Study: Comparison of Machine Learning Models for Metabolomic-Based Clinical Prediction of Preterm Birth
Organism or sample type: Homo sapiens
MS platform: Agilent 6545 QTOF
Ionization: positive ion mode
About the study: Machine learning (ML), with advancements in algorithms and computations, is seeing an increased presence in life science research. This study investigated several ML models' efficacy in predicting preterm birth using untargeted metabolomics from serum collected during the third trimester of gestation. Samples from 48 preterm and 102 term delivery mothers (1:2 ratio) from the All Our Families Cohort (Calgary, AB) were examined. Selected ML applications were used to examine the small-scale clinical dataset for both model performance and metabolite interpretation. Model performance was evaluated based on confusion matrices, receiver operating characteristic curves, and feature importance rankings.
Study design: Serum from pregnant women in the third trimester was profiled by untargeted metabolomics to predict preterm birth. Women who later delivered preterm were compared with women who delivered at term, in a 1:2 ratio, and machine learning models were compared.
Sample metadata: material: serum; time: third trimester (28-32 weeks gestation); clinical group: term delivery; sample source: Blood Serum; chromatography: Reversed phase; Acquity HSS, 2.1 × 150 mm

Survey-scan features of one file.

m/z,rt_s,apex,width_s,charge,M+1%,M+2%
878.549,571,1.0e3,2,1,55,-
370.111,571,7.7e2,3,-,-,-
288.633,572,2.0e3,5,2,50,-
539.312,572,1.7e3,3,2,47,-
627.297,572,1.6e3,3,1,36,-
604.290,572,1.3e3,5,1,31,-
287.129,572,1.0e3,4,-,-,-
368.114,572,9.7e2,4,-,-,-
346.132,572,7.5e2,4,-,-,-
610.307,572,2.5e3,3,1,28,-
208.133,572,9.8e2,5,-,-,-
104.106,572,8.5e2,6,-,-,-
289.631,572,8.1e2,5,2,47,-
504.305,572,4.3e3,3,-,-,-
140.068,572,4.0e3,7,-,-,-
644.903,572,8.1e2,12,2,54,-
260.638,573,1.2e3,5,-,-,-
616.461,573,2.1e3,11,-,-,-
590.319,573,9.2e2,3,-,-,-
283.187,573,7.6e2,13,-,-,-
568.336,574,1.7e3,3,1,27,-
450.296,574,8.8e2,11,2,49,-
209.153,574,7.4e2,4,-,-,-
200.200,574,1.2e3,4,-,-,-
462.292,574,8.2e2,10,-,-,-
389.264,574,7.9e2,6,-,-,-
899.588,574,7.5e2,15,-,-,-
291.646,574,3.5e3,4,2,28,-
357.277,574,9.8e2,4,-,-,-
458.811,575,3.8e3,10,1,15,-
373.197,575,2.3e3,5,1,21,-
622.388,575,1.7e3,11,2,74,-
620.412,575,8.6e2,11,2,49,-
459.312,577,1.7e3,10,2,35,-
279.156,577,3.1e3,4,-,-,-
168.578,577,2.8e3,4,2,32,-
619.910,577,1.2e3,11,-,-,-
347.160,577,9.2e2,4,-,-,-
341.126,577,1.3e3,4,-,-,-
189.090,577,1.2e3,4,-,-,-
347.180,577,7.2e2,4,-,-,-
257.174,578,1.2e3,4,-,-,-
481.276,578,4.1e3,3,1,21,-
485.309,578,4.0e3,5,-,-,-
311.125,578,1.2e3,3,-,-,-
541.269,578,7.1e2,6,-,-,-
600.375,578,2.4e3,9,-,-,-
271.137,578,2.0e3,5,2,29,-
503.321,578,1.4e3,6,-,-,-
285.101,578,7.6e2,4,-,-,-
258.623,579,3.6e3,3,2,27,-
363.176,579,3.0e3,3,-,-,-
548.280,579,1.3e3,3,1,28,-
313.096,579,1.3e3,4,-,-,-
475.226,579,9.9e2,2,-,-,-
335.218,579,8.6e2,4,-,-,-
436.798,579,2.7e3,8,2,55,-
448.289,579,2.4e3,3,1,24,-
572.434,579,1.9e3,9,1,31,-
367.207,579,1.5e3,3,1,19,-
598.398,579,1.1e3,12,2,44,-
339.249,579,1.0e3,3,-,-,-
486.312,579,9.6e2,5,-,-,-
578.362,579,2.5e3,16,2,61,-
524.273,580,1.9e3,3,-,-,-
423.197,580,1.4e3,2,-,-,-
597.897,580,1.9e3,9,1,26,-
600.876,580,1.4e3,8,2,44,-
293.150,580,1.4e3,2,-,-,-
270.623,580,1.1e3,3,-,-,-
575.884,580,2.0e3,14,2,63,-
334.197,580,1.3e3,6,-,-,-
627.297,581,2.4e3,3,-,-,-
972.574,581,1.0e3,2,1,47,-
678.294,581,8.0e2,8,-,-,-
303.646,581,1.1e3,4,2,38,-
835.979,581,1.1e3,5,2,88,-
281.643,581,1.0e3,6,-,-,-
372.526,581,8.0e2,3,3,47,-
604.290,582,3.4e3,6,1,24,10
546.795,582,2.7e3,4,1,54,85
558.292,582,2.5e3,6,-,-,-
550.301,582,2.5e3,4,2,49,-
855.562,582,1.8e3,9,-,-,-
564.304,582,9.7e2,6,-,-,-
557.786,582,9.3e2,5,-,-,-
817.451,582,7.9e2,4,2,119,-
642.245,582,7.5e2,8,-,-,-
548.298,582,4.1e3,4,2,57,-
547.290,582,3.1e3,8,2,47,-
483.247,582,1.3e3,6,-,-,-
619.255,582,1.3e3,6,-,-,-
832.970,582,1.1e3,3,2,91,-
287.632,582,4.2e3,6,2,26,-
287.129,582,2.7e3,6,-,-,-
807.964,582,1.5e3,3,2,74,-
271.657,582,1.1e3,6,2,56,-
806.460,582,9.2e2,3,2,119,-
294.205,582,7.7e2,5,-,-,-
289.631,583,3.1e3,6,2,31,-
289.134,583,2.6e3,6,-,-,-
559.295,583,1.5e3,5,2,39,-
563.311,583,1.2e3,5,2,62,-
844.974,583,7.6e2,5,2,71,-
200.200,583,2.1e3,4,1,17,-
810.977,583,1.9e3,3,2,82,-
560.296,584,1.3e3,4,2,47,-
825.985,584,9.4e2,5,2,81,-
561.297,584,7.1e2,4,-,-,-
813.985,584,2.9e3,4,2,92,-
562.300,584,7.6e2,4,2,54,-
811.537,584,2.8e3,9,-,-,-
300.633,584,1.3e3,5,2,39,-
563.374,584,1.1e3,4,1,32,-
558.792,584,7.8e2,5,-,-,-
255.192,585,2.6e3,7,1,18,-
806.581,585,1.1e3,10,1,42,-
514.393,585,1.0e3,4,-,-,-
634.307,585,9.8e2,5,1,45,-
628.295,585,9.8e2,6,-,-,-
972.576,585,3.8e3,3,1,41,11
292.147,585,2.3e3,5,-,-,-
519.348,585,1.7e3,4,-,-,-
812.540,585,1.0e3,10,-,-,-
475.322,586,2.7e3,4,1,26,-
448.289,586,1.8e3,4,1,24,-
470.367,586,1.3e3,4,-,-,-
338.289,586,7.6e2,4,-,-,-
431.296,587,4.7e3,4,1,19,-
219.195,587,4.1e3,4,1,13,-
414.785,587,2.1e3,10,-,-,-
417.764,587,1.9e3,10,2,33,-
236.221,587,1.4e3,4,-,-,-
426.341,587,1.2e3,4,-,-,-
382.315,587,8.8e2,5,-,-,-
341.207,587,8.6e2,5,-,-,-
556.349,587,4.3e3,11,1,21,-
695.435,587,7.3e2,13,-,-,-
140.068,588,3.5e3,10,-,-,-
314.340,588,1.4e3,12,1,26,-
415.286,588,1.1e3,9,2,32,-
307.166,588,5.0e3,4,1,19,-
417.263,588,4.7e3,10,-,-,-
469.634,588,7.1e2,10,-,-,-
553.871,588,2.9e3,12,2,55,-
495.255,588,1.2e3,3,-,-,-
454.290,589,1.6e3,4,-,-,-
273.109,589,3.7e3,4,1,15,-
556.850,589,2.2e3,12,-,-,-
528.408,589,1.7e3,9,1,32,-
768.514,589,1.3e3,12,1,26,-
363.176,589,7.9e2,4,-,-,-
532.360,590,2.0e3,13,-,-,-
347.161,590,8.5e2,4,-,-,-
279.194,590,3.0e3,4,1,19,-
437.192,590,2.6e3,5,1,26,-
392.772,590,1.2e3,10,2,48,-
249.182,590,9.5e2,17,-,-,-
202.590,590,9.2e2,4,-,-,-
529.381,590,7.8e2,10,2,57,-
395.249,591,4.1e3,11,2,41,-
391.163,591,2.1e3,4,1,21,-
270.315,591,8.8e2,15,-,-,-
125.985,591,2.9e3,18,-,-,-
379.207,591,1.0e3,3,-,-,-
767.511,592,4.0e3,11,-,-,-
762.555,592,1.5e3,11,-,-,-
68.993,592,1.3e3,20,-,-,-
453.280,592,1.1e3,6,-,-,-
311.196,592,1.0e3,5,-,-,-
471.287,592,7.1e2,11,3,73,-
531.858,592,3.6e3,13,1,24,-
673.422,592,1.1e3,14,-,-,-
508.337,593,9.8e2,5,1,32,-
451.265,593,9.6e2,4,-,-,-
671.446,593,7.4e2,10,2,52,-
268.649,593,7.1e2,4,-,-,-
297.146,593,1.4e3,5,-,-,-
535.339,593,1.1e3,11,-,-,-
603.295,593,8.1e2,5,-,-,-
586.307,594,1.2e3,3,1,31,-
580.290,594,1.0e3,5,-,-,-
240.098,594,8.2e2,4,-,-,-
381.223,594,1.8e3,6,-,-,-
271.187,594,1.2e3,4,-,-,-
670.944,594,1.2e3,13,1,33,-
515.312,594,9.1e2,4,2,42,-
673.924,594,7.7e2,13,2,52,-
434.225,595,2.1e3,3,1,25,-
649.432,595,1.0e3,11,2,42,-
91.007,595,1.2e3,20,-,-,-
158.962,595,4.1e3,20,-,-,-
510.347,596,2.4e3,13,-,-,-
724.487,596,2.0e3,12,1,24,-
501.332,596,9.2e2,13,2,60,-
648.931,596,1.5e3,12,-,-,-
651.911,596,1.3e3,12,-,-,-
513.326,596,1.2e3,12,-,-,-
509.845,597,4.4e3,13,1,19,-
718.529,597,1.7e3,10,-,-,-
315.193,597,1.1e3,4,1,24,-
546.354,597,4.3e3,4,1,27,-
568.335,597,1.5e3,4,1,31,-
292.654,597,1.3e3,4,-,-,-
280.190,597,8.6e2,4,-,-,-
507.367,597,8.6e2,13,2,54,-
373.237,597,1.1e3,12,2,46,-
310.156,598,1.9e3,3,1,23,-
84.960,598,1.6e3,19,-,-,-
484.382,598,1.0e3,8,1,30,-
489.338,598,4.1e3,8,-,-,-
185.588,598,1.3e3,3,-,-,-
161.096,598,7.2e2,4,-,-,-
651.409,598,2.0e3,12,-,-,-
299.161,598,1.8e3,4,1,17,-
451.265,598,8.9e2,4,-,-,-
276.158,599,5.3e3,4,1,15,-
570.353,599,2.0e3,4,1,31,-
592.336,599,9.1e2,4,-,-,-
363.155,599,7.6e2,3,-,-,-
294.206,599,7.6e2,4,-,-,-
312.153,599,7.3e2,4,-,-,-
101.950,599,1.1e3,18,-,-,-
370.257,599,1.1e3,4,-,-,-
485.354,599,1.0e3,9,-,-,-
142.976,599,8.1e2,18,-,-,-
488.334,599,2.4e3,10,-,-,-
626.918,599,1.9e3,11,1,29,-
141.958,600,1.2e3,19,-,-,-
157.083,600,1.2e3,18,-,-,-
487.832,601,4.5e3,11,1,17,-
629.396,601,2.6e3,11,1,27,-
479.319,601,9.4e2,13,-,-,-
147.030,601,8.1e2,19,-,-,-
437.210,601,2.2e3,4,1,24,-
331.187,601,2.1e3,7,-,-,-
476.273,602,3.2e3,3,1,25,-
246.623,602,2.2e3,3,2,24,-
269.208,602,1.2e3,7,-,-,-
277.215,602,7.1e2,4,-,-,-
629.898,602,1.8e3,10,-,-,-
534.359,602,1.2e3,4,1,36,-
519.985,602,7.1e2,7,-,-,-
517.335,602,1.0e3,6,-,-,-
278.144,603,8.8e2,5,-,-,-
604.905,603,2.5e3,13,2,66,-
495.291,603,1.9e3,4,1,29,-
505.310,603,9.3e2,5,-,-,-
607.383,603,3.5e3,12,2,65,-
503.657,603,8.1e2,5,3,65,-
504.309,603,7.5e2,4,-,-,-
257.151,603,7.3e2,3,-,-,-
463.341,603,7.1e2,16,2,50,-
465.819,604,4.2e3,13,2,49,-
329.208,604,1.5e3,3,1,21,-
327.192,604,1.4e3,4,-,-,-
627.420,604,1.3e3,13,-,-,-
435.210,604,1.1e3,2,-,-,-
343.223,604,8.9e2,6,-,-,-
140.068,604,3.9e3,2,-,-,-
462.304,604,1.1e3,7,-,-,-
457.305,604,9.8e2,12,2,53,-
603.297,605,2.2e3,8,1,24,-
963.594,605,8.5e2,5,-,-,-
674.502,605,1.8e3,11,-,-,-
459.246,605,1.1e3,6,-,-,-
534.293,605,2.0e3,6,-,-,-
296.145,605,1.9e3,6,-,-,-
595.255,605,1.1e3,6,-,-,-
808.474,605,7.5e2,5,1,49,-
297.146,606,4.6e3,7,2,42,-
799.979,606,1.4e3,4,1,38,-
618.245,606,9.2e2,8,-,-,-
356.525,606,8.7e2,4,-,-,-
280.171,606,7.8e2,6,-,-,-
598.265,606,7.4e2,7,-,-,-
762.977,606,3.3e3,3,2,72,-
580.290,606,3.0e3,6,1,24,-
526.301,606,1.8e3,4,2,49,-
522.795,606,1.5e3,5,-,-,-
796.971,606,8.9e2,4,2,78,-
277.630,606,7.5e2,7,-,-,-
524.298,606,3.4e3,4,2,52,-
771.964,606,9.5e2,3,2,89,-
597.280,606,7.7e2,8,-,-,-
523.298,607,2.0e3,4,2,45,-
295.643,607,1.7e3,7,-,-,-
800.481,607,1.1e3,4,-,-,-
535.292,607,8.6e2,6,1,51,-
269.643,607,7.9e2,7,-,-,-
298.144,607,1.9e3,6,2,38,-
913.604,607,1.2e3,8,-,-,-
275.632,607,1.1e3,6,2,33,-
549.305,607,7.1e2,4,2,55,-
276.633,607,1.8e3,7,-,-,-
790.994,608,2.1e3,3,2,81,-
962.591,608,1.8e3,5,-,-,-
540.821,608,1.3e3,4,2,54,-
292.654,608,4.0e3,5,2,29,-
301.640,608,7.8e2,5,-,-,-
445.311,609,1.3e3,7,-,-,-
636.323,609,7.6e2,4,-,-,-
654.295,609,7.6e2,7,-,-,-
583.346,609,7.4e2,6,-,-,-
267.171,609,4.3e3,4,-,-,-
298.176,609,2.8e3,5,1,20,-
582.892,610,3.3e3,13,2,55,-
585.872,610,2.5e3,12,2,38,-
98.984,610,2.0e3,6,-,-,-
309.181,610,2.6e3,5,1,21,-
870.581,610,7.6e2,11,-,-,-
268.173,610,7.1e2,2,-,-,-
329.208,611,1.1e3,16,-,-,-
585.370,611,4.0e3,13,1,23,-
490.634,611,7.3e2,9,-,-,-
443.806,611,3.9e3,11,1,15,-
435.293,612,9.8e2,10,2,43,-
474.306,612,8.5e2,12,-,-,-
869.578,612,1.5e3,12,-,-,-
702.443,612,9.7e2,12,2,81,-
475.959,612,9.4e2,11,3,92,-
444.307,612,1.9e3,11,-,-,-
630.476,612,1.7e3,10,1,32,-
272.161,612,7.8e2,4,-,-,-
699.965,612,7.8e2,13,1,45,-
580.414,613,7.9e2,11,-,-,-
560.879,613,4.1e3,12,-,-,-
280.654,613,3.3e3,4,2,31,-
563.859,614,3.0e3,12,1,11,-
321.240,614,1.5e3,5,1,21,-
558.401,614,8.0e2,12,2,59,-
319.223,615,1.7e3,6,1,26,-
561.381,616,2.5e3,12,2,39,-
552.363,616,9.7e2,13,1,26,-
84.960,616,1.4e3,17,-,-,-
125.986,616,2.5e3,17,-,-,-
287.197,617,4.6e3,4,1,19,-
680.431,617,1.5e3,12,-,-,-
243.135,617,2.7e3,5,1,16,-
421.793,618,2.9e3,10,1,16,-
204.138,618,2.3e3,4,1,19,-
820.597,618,9.3e2,12,-,-,-
564.360,618,1.2e3,13,-,-,-
142.976,618,8.2e2,10,-,-,-
511.286,618,8.8e2,4,-,-,-
677.952,619,1.3e3,12,2,65,-
530.353,619,9.2e2,12,2,63,-
203.599,619,7.1e2,4,-,-,-
680.932,619,1.0e3,12,2,60,-
536.387,619,9.2e2,11,2,54,-
825.552,619,2.2e3,12,1,46,-
538.866,620,4.7e3,11,2,53,-
502.288,620,1.8e3,4,1,28,-
293.207,620,1.2e3,9,-,-,-
665.442,620,7.6e2,4,-,-,-
259.631,620,1.5e3,3,2,26,-
422.294,620,1.4e3,10,-,-,-
461.284,620,1.0e3,11,-,-,-
263.197,620,8.0e2,15,-,-,-
658.417,620,2.2e3,13,-,-,-
424.772,621,2.4e3,11,2,31,-
542.345,621,1.3e3,14,-,-,-
235.168,621,4.9e3,3,1,13,-
591.406,621,3.8e3,9,1,29,-
658.919,621,1.5e3,12,2,43,-
438.296,621,1.4e3,4,1,25,-
621.416,621,1.2e3,4,1,36,-
656.440,622,1.1e3,14,-,-,-
178.088,622,9.0e2,4,-,-,-
586.450,622,1.2e3,10,-,-,-
331.187,622,3.8e3,3,1,18,-
194.593,622,2.5e3,3,2,26,-
577.391,622,2.0e3,2,1,29,-
249.184,623,1.4e3,4,-,-,-
399.174,623,1.2e3,3,-,-,-
572.435,623,1.1e3,4,1,31,-
519.833,623,3.3e3,14,-,-,-
517.355,623,2.5e3,13,2,35,-
425.281,623,8.0e2,4,-,-,-
367.244,624,9.2e2,4,-,-,-
528.409,624,1.8e3,4,1,33,-
655.939,624,1.6e3,14,1,33,-
739.421,624,7.8e2,3,-,-,-
575.315,624,4.1e3,3,1,25,-
569.301,624,3.3e3,4,1,28,-
294.139,624,1.4e3,3,2,31,-
427.267,624,9.8e2,3,-,-,-
289.640,625,3.7e3,6,2,42,-
587.270,625,1.1e3,4,1,39,36
290.638,625,1.6e3,5,2,46,-
545.826,625,1.2e3,3,1,28,-
285.203,625,7.8e2,4,-,-,-
489.338,625,5.0e3,4,1,23,-
104.106,625,3.4e3,4,-,-,-
484.382,625,2.8e3,4,1,21,-
612.322,625,2.3e3,4,1,27,-
606.306,625,1.4e3,6,1,30,-
514.375,625,9.6e2,13,-,-,-
629.312,625,9.2e2,4,1,32,-
781.526,626,3.3e3,10,1,36,-
